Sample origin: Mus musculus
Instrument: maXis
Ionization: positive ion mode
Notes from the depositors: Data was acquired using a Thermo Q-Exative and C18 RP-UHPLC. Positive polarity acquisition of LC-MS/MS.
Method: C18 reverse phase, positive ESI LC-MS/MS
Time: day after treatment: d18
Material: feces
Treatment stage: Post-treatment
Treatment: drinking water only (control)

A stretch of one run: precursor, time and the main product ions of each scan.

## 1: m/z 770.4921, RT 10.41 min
117.087:58,
175.127:41,
186.117:57,
195.103:44,
197.105:40,
215.137:55,
360.201:48,
371.233:46,
409.253:67,
418.243:40,
438.268:50,
447.278:51,
534.321:43,
563.352:79,
621.392:64,
677.430:43,
677.771:41,
679.440:72,
726.138:47,
726.452:42,
727.135:46,
770.491:1000

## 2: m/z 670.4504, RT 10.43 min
117.090:846,
175.131:528,
361.214:373,
380.238:502,
389.243:526,
395.242:529,
409.257:687,
409.763:631,
419.257:754,
424.264:1000,
424.766:478,
438.277:726,
447.284:397,
453.284:779,
460.288:379,
467.300:651,
477.292:611,
482.303:945,
505.325:489,
511.325:460,
535.330:397,
540.338:369

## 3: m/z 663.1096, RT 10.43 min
87.042:49,
99.076:24,
115.073:25,
117.088:46,
175.130:31,
186.120:35,
233.171:32,
375.222:48,
389.238:33,
409.257:30,
431.273:27,
433.266:50,
447.282:47,
460.296:24,
489.310:38,
491.306:29,
496.320:23,
505.322:48,
563.367:28,
607.394:26,
621.406:32,
663.102:1000

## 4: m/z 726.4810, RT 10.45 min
108.084:22,
115.073:18,
117.090:25,
157.120:23,
175.132:39,
347.200:17,
352.213:23,
380.240:26,
388.242:18,
395.249:20,
402.250:19,
439.270:43,
447.285:19,
467.302:23,
475.294:21,
497.310:40,
526.337:17,
555.349:18,
563.371:31,
621.404:29,
679.453:22,
726.480:1000

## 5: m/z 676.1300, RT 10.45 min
117.089:739,
175.133:484,
186.120:489,
233.171:604,
337.197:480,
389.246:965,
395.245:758,
409.760:507,
419.253:522,
424.264:590,
447.286:673,
453.286:623,
467.303:561,
477.298:615,
482.306:495,
489.314:524,
505.328:923,
540.847:517,
554.362:594,
563.370:980,
621.411:1000,
651.423:590

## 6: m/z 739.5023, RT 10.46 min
115.074:516,
117.089:826,
175.131:585,
319.168:434,
331.205:467,
389.246:557,
403.241:426,
409.258:451,
435.250:481,
438.283:492,
447.286:1000,
467.299:583,
490.304:475,
505.329:848,
548.844:527,
563.363:459,
577.360:590,
609.375:427,
735.807:667,
736.141:527,
736.487:446,
737.490:620

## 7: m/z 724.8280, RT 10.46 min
115.074:545,
117.088:576,
175.133:675,
186.123:535,
389.243:1000,
409.265:584,
410.253:515,
424.266:612,
447.285:670,
468.289:615,
477.294:689,
491.310:549,
496.327:660,
497.308:686,
505.328:562,
526.335:533,
563.371:649,
565.352:571,
621.409:567,
677.443:518,
677.784:774,
721.808:597

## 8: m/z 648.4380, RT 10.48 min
108.084:56,
115.074:32,
117.089:51,
157.120:37,
175.131:55,
186.121:57,
233.172:43,
313.196:73,
351.228:29,
380.240:30,
389.249:81,
409.269:44,
438.284:35,
447.291:63,
467.302:47,
467.805:39,
496.325:51,
505.329:60,
506.335:50,
563.368:62,
622.421:42,
648.434:1000

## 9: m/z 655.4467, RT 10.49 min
117.089:712,
351.219:337,
373.232:345,
375.232:532,
380.241:452,
389.248:384,
402.254:560,
409.264:628,
409.762:437,
431.271:1000,
431.774:366,
433.276:503,
438.280:638,
438.780:338,
447.288:851,
460.295:507,
460.794:512,
467.307:691,
489.316:463,
491.312:527,
505.326:867,
518.334:403

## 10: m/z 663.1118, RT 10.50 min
117.090:16,
175.130:20,
313.194:24,
373.234:17,
380.240:21,
389.248:32,
402.254:24,
409.262:24,
431.273:25,
431.778:19,
433.275:19,
438.284:24,
438.783:18,
447.290:26,
460.292:23,
467.305:17,
489.313:18,
491.314:28,
505.331:19,
563.368:18,
621.415:20,
663.111:1000

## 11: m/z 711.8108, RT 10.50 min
115.074:19,
175.130:24,
233.174:18,
313.196:22,
347.201:21,
359.216:36,
375.232:21,
389.249:19,
405.244:27,
409.261:21,
433.274:19,
446.777:19,
447.289:24,
496.320:19,
505.326:31,
621.408:25,
622.415:19,
663.110:32,
663.438:27,
663.782:19,
679.454:24,
711.810:1000

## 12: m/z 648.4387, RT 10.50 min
108.084:29,
117.089:22,
175.132:37,
186.122:24,
233.171:24,
331.211:29,
371.235:22,
380.244:39,
389.249:38,
409.262:43,
437.271:21,
438.285:44,
447.288:87,
467.299:36,
467.808:25,
496.327:27,
496.828:22,
505.331:67,
563.373:43,
621.413:44,
622.415:25,
648.437:1000

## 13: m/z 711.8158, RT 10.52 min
115.075:22,
117.091:26,
347.203:21,
371.240:21,
388.242:17,
389.252:36,
409.262:25,
417.265:17,
438.282:21,
446.285:22,
447.292:39,
463.285:17,
467.310:19,
496.324:17,
504.325:17,
505.331:25,
533.345:20,
563.375:21,
637.412:20,
679.459:26,
695.458:17,
711.815:1000

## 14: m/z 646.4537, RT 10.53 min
117.092:634,
157.121:360,
175.133:572,
233.174:458,
313.197:488,
351.224:424,
371.241:374,
380.245:391,
389.252:819,
409.269:701,
409.768:434,
438.287:831,
438.790:380,
447.294:933,
448.297:464,
467.309:699,
467.807:385,
496.327:405,
505.335:904,
563.375:1000,
564.381:387,
621.416:768

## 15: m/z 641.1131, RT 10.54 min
117.091:310,
175.132:412,
186.125:293,
313.200:294,
351.225:386,
380.246:738,
389.250:804,
409.265:699,
409.774:285,
438.286:1000,
438.788:429,
445.277:293,
447.293:854,
448.294:260,
467.311:511,
496.327:456,
496.835:260,
503.311:301,
505.334:460,
554.875:272,
563.377:358,
621.415:345

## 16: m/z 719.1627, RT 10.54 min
117.091:932,
175.133:522,
233.177:552,
331.216:552,
380.247:603,
381.238:981,
389.252:802,
391.233:1000,
438.285:554,
438.790:530,
439.279:848,
447.291:747,
468.301:986,
496.325:870,
497.321:766,
497.827:622,
526.333:636,
555.357:658,
662.786:780,
663.122:677,
696.802:617,
697.139:606

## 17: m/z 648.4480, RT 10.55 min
117.092:20,
233.176:21,
313.203:19,
331.212:18,
351.226:17,
371.242:29,
380.249:36,
389.255:55,
409.271:23,
409.771:16,
438.292:41,
447.298:62,
467.313:24,
467.816:18,
496.331:15,
505.338:45,
506.345:17,
525.354:20,
563.383:33,
621.425:45,
645.927:18,
648.448:1000

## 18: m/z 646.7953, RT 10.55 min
117.092:481,
186.128:299,
313.199:336,
342.223:262,
351.228:371,
371.243:272,
380.249:384,
380.750:303,
389.253:859,
409.272:658,
409.771:300,
429.288:312,
438.291:735,
438.795:243,
447.296:1000,
467.314:422,
467.812:407,
496.331:374,
505.338:553,
506.344:241,
563.383:410,
621.424:796

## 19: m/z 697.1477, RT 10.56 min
117.091:18,
157.124:19,
175.135:26,
331.208:16,
361.224:22,
389.256:27,
395.253:26,
409.268:17,
419.268:28,
438.293:19,
447.296:24,
453.302:26,
477.309:20,
482.322:17,
496.335:20,
505.338:22,
511.342:15,
535.347:19,
563.383:24,
621.426:21,
648.784:21,
697.147:1000

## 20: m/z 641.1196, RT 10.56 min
117.092:474,
175.134:360,
313.201:417,
331.213:350,
342.224:319,
351.227:354,
380.248:464,
380.753:437,
389.254:844,
409.270:811,
409.770:332,
429.285:331,
438.289:1000,
438.794:554,
447.299:690,
448.299:362,
467.314:782,
496.335:447,
505.341:576,
525.354:402,
563.380:385,
621.424:451

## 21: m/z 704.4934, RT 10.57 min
115.077:500,
117.092:781,
175.135:623,
313.198:787,
330.205:460,
347.207:594,
359.224:451,
389.257:590,
405.248:860,
417.271:515,
446.290:492,
447.298:561,
460.303:479,
463.289:547,
467.313:468,
475.312:755,
504.330:732,
504.834:583,
648.112:468,
648.445:808,
648.784:1000,
679.461:613

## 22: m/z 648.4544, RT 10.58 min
117.092:17,
186.126:14,
233.181:16,
313.206:15,
371.247:13,
380.256:24,
389.259:41,
409.275:36,
409.778:16,
438.295:37,
447.301:57,
448.304:15,
467.315:37,
467.820:14,
496.337:18,
505.346:28,
525.359:21,
563.386:27,
621.430:37,
622.431:17,
645.689:19,
648.454:1000

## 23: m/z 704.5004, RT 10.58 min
115.078:545,
117.094:909,
133.090:487,
157.127:491,
175.136:536,
233.182:705,
359.227:565,
389.260:491,
405.255:740,
409.272:569,
417.272:806,
417.777:466,
438.295:522,
447.300:769,
475.320:779,
504.337:592,
533.357:645,
591.404:495,
648.116:1000,
648.451:990,
648.787:789,
679.476:452

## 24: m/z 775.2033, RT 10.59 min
99.083:65,
117.095:61,
157.124:56,
316.190:43,
347.213:49,
367.227:40,
389.257:48,
396.246:52,
403.263:43,
409.273:50,
431.790:46,
447.301:49,
461.296:38,
467.316:37,
549.366:39,
570.876:42,
621.427:43,
696.824:65,
697.149:43,
697.482:59,
711.836:45,
775.204:1000

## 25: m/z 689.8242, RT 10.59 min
117.094:1000,
255.161:406,
361.227:599,
375.244:377,
389.258:704,
395.259:652,
402.267:424,
409.275:578,
419.274:543,
424.281:787,
431.292:368,
438.294:763,
447.300:893,
453.304:882,
467.314:433,
482.326:644,
496.337:829,
505.339:458,
540.371:406,
648.121:420,
648.451:431,
651.445:519

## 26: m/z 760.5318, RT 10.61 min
117.095:33,
133.088:32,
151.087:30,
175.137:29,
313.207:24,
359.225:25,
374.241:27,
395.260:26,
410.272:27,
417.274:24,
419.274:30,
489.329:28,
490.317:30,
511.858:32,
519.354:26,
679.480:31,
696.826:25,
697.148:45,
711.489:33,
711.829:46,
712.162:50,
760.532:1000

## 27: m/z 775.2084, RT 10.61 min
117.093:41,
173.101:25,
233.178:28,
305.170:39,
371.250:39,
380.259:33,
389.267:38,
396.249:26,
409.279:25,
410.273:41,
438.297:36,
438.793:25,
483.329:26,
505.341:27,
512.832:34,
679.476:52,
696.825:28,
697.158:48,
737.520:39,
767.515:27,
769.510:30,
775.208:1000

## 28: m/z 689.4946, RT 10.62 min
117.093:368,
186.132:457,
233.183:426,
361.231:694,
366.241:515,
389.266:668,
395.260:542,
395.761:493,
409.276:410,
419.270:429,
424.283:1000,
424.791:411,
431.791:432,
438.298:663,
447.303:488,
453.304:757,
467.322:503,
477.318:873,
482.321:454,
482.828:436,
511.348:706,
583.402:361

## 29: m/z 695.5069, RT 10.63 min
361.229:570,
366.238:560,
380.257:530,
389.263:938,
409.275:661,
424.286:716,
431.293:470,
438.300:518,
447.304:948,
453.303:1000,
477.317:664,
482.329:542,
505.348:614,
535.359:508,
540.373:469,
540.876:434,
593.406:451,
648.457:580,
648.788:471,
651.444:588,
679.480:759,
693.224:448

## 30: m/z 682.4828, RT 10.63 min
108.090:21,
115.079:24,
117.094:32,
157.105:21,
375.243:21,
380.257:24,
402.272:50,
409.278:34,
430.291:21,
431.290:26,
433.289:32,
447.306:46,
460.316:26,
460.816:27,
467.319:27,
491.332:21,
505.350:31,
549.376:25,
621.434:23,
679.479:29,
680.476:23,
682.483:1000

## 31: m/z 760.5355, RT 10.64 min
151.091:28,
157.131:24,
175.137:29,
389.264:32,
410.272:26,
431.302:30,
431.789:23,
432.284:29,
435.262:26,
437.287:28,
438.302:36,
447.305:38,
461.803:29,
468.308:23,
490.329:31,
519.346:30,
563.392:26,
679.481:26,
711.499:30,
711.830:30,
725.478:37,
760.534:1000

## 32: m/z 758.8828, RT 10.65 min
99.083:583,
133.090:570,
291.221:552,
380.255:777,
403.257:1000,
429.290:504,
438.294:591,
447.302:591,
461.301:515,
467.320:594,
490.324:780,
505.346:666,
518.348:546,
548.369:679,
563.391:796,
711.499:509,
724.498:509,
725.488:517,
737.522:594,
738.523:512,
755.190:504,
755.513:743

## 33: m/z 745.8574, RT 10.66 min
389.261:21,
391.236:20,
410.270:29,
424.781:30,
431.790:22,
438.297:29,
446.297:29,
446.801:23,
447.305:26,
453.315:25,
467.322:50,
475.312:25,
507.317:20,
563.387:31,
621.432:28,
679.478:24,
681.462:23,
696.823:34,
697.157:51,
697.492:76,
697.832:20,
745.858:1000

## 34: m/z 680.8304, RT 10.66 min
175.137:504,
186.130:466,
233.187:512,
313.204:550,
373.752:604,
375.246:1000,
389.264:638,
402.272:567,
409.276:635,
431.289:586,
433.289:613,
438.301:529,
447.305:848,
460.314:684,
467.320:523,
491.331:842,
496.342:482,
505.348:649,
547.876:496,
549.379:477,
563.389:821,
621.433:534

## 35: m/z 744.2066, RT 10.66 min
117.094:559,
175.138:583,
187.122:481,
233.185:387,
351.234:427,
410.262:537,
417.774:473,
438.295:385,
489.336:580,
505.344:611,
507.327:402,
526.353:456,
563.393:394,
565.377:407,
621.431:757,
679.484:388,
681.463:441,
696.823:1000,
697.159:686,
697.494:740,
697.823:394,
741.180:523

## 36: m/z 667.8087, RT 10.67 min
117.094:53,
175.137:38,
186.128:40,
233.181:39,
351.235:50,
371.249:36,
380.256:40,
389.259:119,
409.279:99,
438.301:48,
447.305:85,
467.323:44,
496.844:39,
505.352:70,
525.360:39,
554.392:41,
554.886:36,
563.385:62,
603.423:39,
621.434:57,
648.130:38,
667.808:1000

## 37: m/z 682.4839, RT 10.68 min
117.093:13,
371.247:14,
380.257:17,
389.263:19,
409.277:27,
431.290:24,
433.290:27,
438.304:18,
447.307:31,
460.314:19,
467.325:16,
489.335:14,
491.334:14,
505.351:22,
518.349:20,
547.378:15,
549.380:13,
563.393:13,
564.391:13,
665.464:13,
679.479:18,
682.484:1000

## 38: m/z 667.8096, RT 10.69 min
99.084:29,
115.077:20,
117.094:44,
175.138:26,
313.212:22,
371.250:31,
380.257:40,
389.263:47,
409.278:38,
438.297:19,
445.295:22,
447.307:44,
467.324:26,
467.826:26,
496.339:38,
496.845:23,
505.352:36,
506.356:25,
563.396:34,
583.906:19,
621.439:32,
667.807:1000

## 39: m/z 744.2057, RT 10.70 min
117.094:547,
233.180:479,
351.238:450,
381.250:618,
409.278:545,
410.266:524,
439.290:594,
447.304:1000,
467.820:674,
505.345:492,
526.357:672,
526.860:541,
555.375:444,
563.395:618,
679.481:606,
696.828:750,
697.156:515,
737.526:503,
739.504:634,
740.504:436,
740.855:526,
741.509:432

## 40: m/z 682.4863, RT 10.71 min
373.250:16,
375.247:16,
389.262:27,
402.272:14,
409.282:21,
431.290:22,
433.295:25,
438.303:15,
447.309:24,
460.316:30,
467.325:22,
489.336:27,
491.332:18,
505.350:15,
549.380:13,
563.396:12,
607.428:13,
621.440:12,
622.442:12,
665.465:14,
679.482:18,
682.486:1000

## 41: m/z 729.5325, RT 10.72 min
331.224:319,
380.260:337,
388.257:310,
389.266:341,
409.278:315,
417.275:443,
446.299:650,
447.309:647,
463.305:293,
504.345:341,
505.347:535,
511.347:320,
521.344:460,
562.384:344,
563.392:417,
621.437:433,
637.435:300,
682.150:731,
682.486:1000,
682.821:574,
695.475:309,
725.832:344

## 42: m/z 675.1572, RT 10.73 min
117.095:687,
157.129:551,
335.217:451,
344.227:753,
373.245:520,
375.253:518,
380.256:496,
389.264:887,
409.282:716,
431.290:492,
431.791:406,
433.289:688,
438.301:897,
447.307:377,
460.314:523,
467.827:551,
489.334:512,
496.349:463,
505.348:1000,
518.361:549,
525.879:510,
665.460:574

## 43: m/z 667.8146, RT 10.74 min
117.096:24,
175.140:15,
186.132:19,
233.184:14,
331.219:20,
351.240:17,
380.258:33,
380.764:15,
389.265:29,
409.282:23,
438.305:43,
447.307:49,
448.312:21,
467.326:24,
496.347:27,
505.354:35,
525.371:20,
563.396:36,
564.403:17,
583.416:15,
621.439:36,
667.814:1000

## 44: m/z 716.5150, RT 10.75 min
117.096:48,
205.154:28,
233.187:29,
313.214:38,
419.274:31,
424.284:32,
438.305:35,
447.312:35,
453.309:45,
467.830:31,
482.333:31,
482.831:28,
511.862:30,
525.362:37,
593.406:34,
667.476:49,
667.814:44,
668.149:78,
668.481:54,
679.480:31,
696.820:29,
716.513:1000

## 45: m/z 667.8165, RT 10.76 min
117.096:15,
313.213:17,
331.223:19,
351.240:12,
371.254:17,
380.262:20,
389.267:38,
409.283:31,
438.306:24,
438.806:16,
447.312:40,
448.319:13,
467.330:25,
467.829:19,
496.351:15,
505.353:28,
525.373:16,
525.871:14,
554.389:12,
563.399:20,
621.443:40,
667.816:1000

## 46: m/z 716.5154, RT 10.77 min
117.096:22,
303.188:18,
351.241:25,
366.248:24,
395.264:27,
409.281:33,
419.277:31,
424.289:28,
447.309:32,
467.325:24,
477.322:20,
496.348:24,
505.357:22,
540.374:19,
569.392:20,
651.449:20,
667.478:25,
667.814:37,
668.147:31,
668.485:30,
710.500:19,
716.516:1000

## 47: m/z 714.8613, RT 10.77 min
186.133:276,
380.263:394,
380.763:315,
389.264:260,
395.266:343,
419.280:350,
424.290:418,
447.314:453,
453.315:315,
477.326:332,
482.330:547,
496.350:261,
505.355:342,
511.351:457,
563.404:300,
593.410:399,
651.454:260,
667.480:990,
667.815:1000,
668.148:686,
668.482:522,
679.490:267

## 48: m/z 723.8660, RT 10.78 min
233.182:249,
359.234:214,
388.256:689,
389.267:311,
409.280:346,
417.278:366,
417.779:222,
438.305:245,
446.300:215,
446.802:209,
447.314:253,
475.324:332,
482.338:226,
496.854:362,
504.347:286,
563.390:234,
579.389:211,
667.483:631,
667.818:1000,
668.145:339,
668.493:356,
682.154:255

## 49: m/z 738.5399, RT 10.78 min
166.100:225,
351.244:275,
438.297:277,
438.810:273,
440.302:223,
445.305:227,
467.303:258,
498.336:260,
526.357:225,
667.478:508,
667.811:595,
679.483:229,
682.155:794,
682.490:700,
682.823:603,
683.161:326,
683.490:301,
716.185:769,
716.515:1000,
716.847:305,
736.515:462,
736.852:235

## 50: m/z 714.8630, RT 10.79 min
117.095:258,
389.266:207,
395.266:333,
395.770:232,
409.283:329,
419.279:350,
424.288:333,
438.307:223,
447.308:232,
453.311:395,
467.328:468,
482.332:262,
505.357:257,
511.354:487,
525.372:228,
535.365:304,
569.396:238,
667.483:684,
667.811:1000,
668.149:659,
668.485:285,
679.481:249

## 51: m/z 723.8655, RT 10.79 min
117.095:386,
175.141:212,
186.132:240,
388.262:235,
409.280:271,
417.284:211,
417.783:231,
438.301:194,
446.306:295,
447.312:277,
463.306:240,
475.325:321,
476.334:207,
496.342:211,
504.348:201,
667.477:894,
667.813:1000,
668.145:499,
668.485:235,
682.498:242,
701.515:182,
722.170:226

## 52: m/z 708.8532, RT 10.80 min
117.095:505,
147.107:334,
313.206:379,
375.257:336,
395.264:566,
395.766:345,
409.281:336,
419.277:491,
424.289:491,
438.307:452,
447.312:385,
453.308:375,
453.809:280,
460.321:533,
477.323:568,
482.335:398,
482.829:379,
489.844:351,
540.371:306,
596.416:332,
667.482:1000,
667.820:886

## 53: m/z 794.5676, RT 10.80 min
117.095:54,
177.126:44,
210.013:40,
219.808:39,
313.208:48,
336.728:45,
380.258:45,
389.264:58,
432.783:57,
433.289:65,
483.330:39,
489.333:51,
496.355:46,
548.369:53,
679.491:41,
682.821:49,
697.186:42,
716.184:50,
716.520:98,
716.848:59,
750.864:51,
794.566:1000

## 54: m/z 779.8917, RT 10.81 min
175.145:66,
197.127:63,
375.236:56,
393.285:63,
417.288:69,
432.300:67,
453.311:57,
475.311:62,
475.348:64,
511.354:67,
540.373:70,
591.403:55,
667.493:87,
667.823:72,
668.176:57,
716.165:122,
716.509:99,
730.855:79,
731.191:162,
731.525:156,
731.856:55,
779.890:1000

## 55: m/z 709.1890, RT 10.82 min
117.096:563,
380.262:372,
389.271:574,
390.273:341,
395.266:520,
409.288:469,
419.280:322,
424.289:557,
447.310:463,
453.312:365,
467.334:669,
482.336:469,
496.353:387,
511.353:328,
511.861:728,
540.379:620,
563.395:376,
593.408:341,
655.459:322,
667.476:1000,
667.814:356,
668.157:428

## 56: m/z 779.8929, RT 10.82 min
99.084:46,
103.077:43,
117.097:43,
186.137:46,
403.264:34,
405.264:35,
417.776:37,
438.303:55,
461.311:46,
489.336:36,
497.348:34,
504.851:35,
549.381:60,
562.905:34,
598.920:45,
667.812:34,
716.850:43,
730.856:79,
731.194:49,
731.521:86,
767.545:35,
779.893:1000

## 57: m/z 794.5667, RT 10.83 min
151.095:47,
338.225:42,
375.255:53,
431.797:47,
447.312:59,
454.300:42,
467.732:45,
468.331:48,
490.347:45,
512.860:56,
526.368:43,
554.895:50,
564.401:51,
606.931:61,
621.444:57,
667.469:67,
667.820:60,
716.192:45,
716.523:65,
716.852:73,
746.193:62,
794.570:1000

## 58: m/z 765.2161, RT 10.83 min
117.100:56,
157.129:51,
186.133:57,
333.204:41,
467.325:73,
482.328:53,
518.365:54,
540.878:74,
565.390:44,
584.921:43,
621.450:42,
667.477:83,
668.152:55,
668.492:51,
679.487:43,
716.181:179,
716.514:195,
716.848:163,
717.183:44,
717.229:44,
717.515:53,
765.218:1000

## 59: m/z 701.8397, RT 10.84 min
87.049:24,
117.095:26,
197.124:25,
313.213:28,
331.220:29,
380.259:29,
402.776:24,
409.285:23,
433.300:32,
438.309:29,
447.306:55,
467.331:43,
489.338:35,
496.351:33,
505.352:31,
518.369:23,
547.885:30,
549.388:25,
554.402:32,
607.428:24,
679.487:27,
701.841:1000

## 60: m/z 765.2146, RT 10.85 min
197.126:53,
357.229:36,
373.254:39,
410.294:38,
419.274:56,
431.291:43,
446.313:71,
482.329:42,
491.338:43,
497.336:58,
505.358:57,
511.362:35,
511.854:42,
521.350:38,
540.877:53,
651.453:45,
701.837:37,
716.172:165,
716.510:156,
716.853:102,
717.189:58,
765.214:1000

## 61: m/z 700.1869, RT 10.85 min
117.096:699,
186.132:595,
373.251:751,
389.266:647,
402.270:765,
409.286:611,
431.301:676,
431.799:595,
433.297:768,
438.305:644,
447.316:1000,
460.321:921,
467.831:758,
489.844:912,
505.357:791,
518.856:706,
547.380:830,
549.381:689,
576.410:647,
605.423:709,
665.470:709,
679.483:778

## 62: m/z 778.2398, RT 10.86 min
158.100:302,
373.255:288,
374.239:417,
389.264:281,
403.265:435,
403.765:281,
438.302:274,
447.313:438,
464.307:279,
496.358:311,
548.873:363,
554.388:286,
563.394:338,
577.399:315,
667.472:320,
667.808:288,
679.488:517,
701.844:333,
716.165:447,
730.852:521,
731.194:1000,
774.882:422

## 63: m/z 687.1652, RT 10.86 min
331.214:66,
351.238:72,
379.753:58,
380.266:57,
389.269:78,
409.280:119,
438.312:61,
438.805:57,
447.312:71,
466.307:59,
487.338:57,
496.847:59,
505.348:84,
553.901:60,
622.454:62,
667.480:200,
667.813:200,
668.145:129,
668.496:68,
668.807:68,
683.481:81,
687.163:1000
